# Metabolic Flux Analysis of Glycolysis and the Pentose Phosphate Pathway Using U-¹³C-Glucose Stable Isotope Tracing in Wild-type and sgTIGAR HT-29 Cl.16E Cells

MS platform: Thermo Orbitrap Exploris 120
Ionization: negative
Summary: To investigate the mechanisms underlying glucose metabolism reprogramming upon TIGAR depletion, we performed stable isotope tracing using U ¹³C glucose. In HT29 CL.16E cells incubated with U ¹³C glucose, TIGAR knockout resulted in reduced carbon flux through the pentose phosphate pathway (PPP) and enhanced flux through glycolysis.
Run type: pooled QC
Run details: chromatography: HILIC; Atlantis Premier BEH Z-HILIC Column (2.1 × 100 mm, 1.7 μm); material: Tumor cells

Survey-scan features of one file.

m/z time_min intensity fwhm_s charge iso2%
333.5274 6.61 5.3e5 2 1 -
340.0443 6.61 4.3e5 4 - -
197.0568 6.61 2.5e5 4 - -
893.0772 6.61 1.8e5 2 - -
128.0353 6.61 1.4e6 4 1 -
203.0866 6.61 1.1e6 5 - -
152.7874 6.61 3.6e5 3 - -
865.6156 6.61 3.5e5 3 2 -
210.0884 6.61 3.3e5 3 - -
196.9943 6.61 2.5e5 3 - -
316.0596 6.62 1.1e6 4 2 -
143.0462 6.62 9.6e5 3 - -
482.1020 6.62 5.7e5 3 - -
201.0710 6.62 5.1e5 4 - -
711.0697 6.62 3.5e5 4 - -
286.0504 6.62 3.1e5 4 - -
179.0462 6.62 3.0e5 4 - -
273.0018 6.62 2.9e5 3 - -
209.1547 6.62 2.0e5 4 - -
129.0194 6.62 1.7e6 8 - -
275.0174 6.62 8.1e5 8 - -
115.0037 6.62 7.9e5 9 - -
95.0251 6.62 4.0e5 5 - -
78.9591 6.63 1.8e6 4 - -
339.0521 6.63 4.5e5 4 - -
175.0183 6.63 2.1e5 4 - -
89.0244 6.63 5.3e5 23 - -
70.3478 6.63 3.6e5 6 - -
635.1210 6.63 6.0e5 6 1 -
191.0141 6.63 5.6e5 4 - -
191.0256 6.63 4.0e5 5 - -
326.0429 6.63 3.1e5 4 - -
154.9986 6.63 2.4e5 6 - -
158.9391 6.63 2.4e5 5 - -
255.0816 6.63 2.0e5 3 - -
306.5732 6.64 3.9e5 4 - -
85.0043 6.64 2.6e5 2 - -
96.0091 6.64 2.5e5 5 - -
634.1301 6.64 1.8e6 7 - -
112.0121 6.64 1.3e6 1 - -
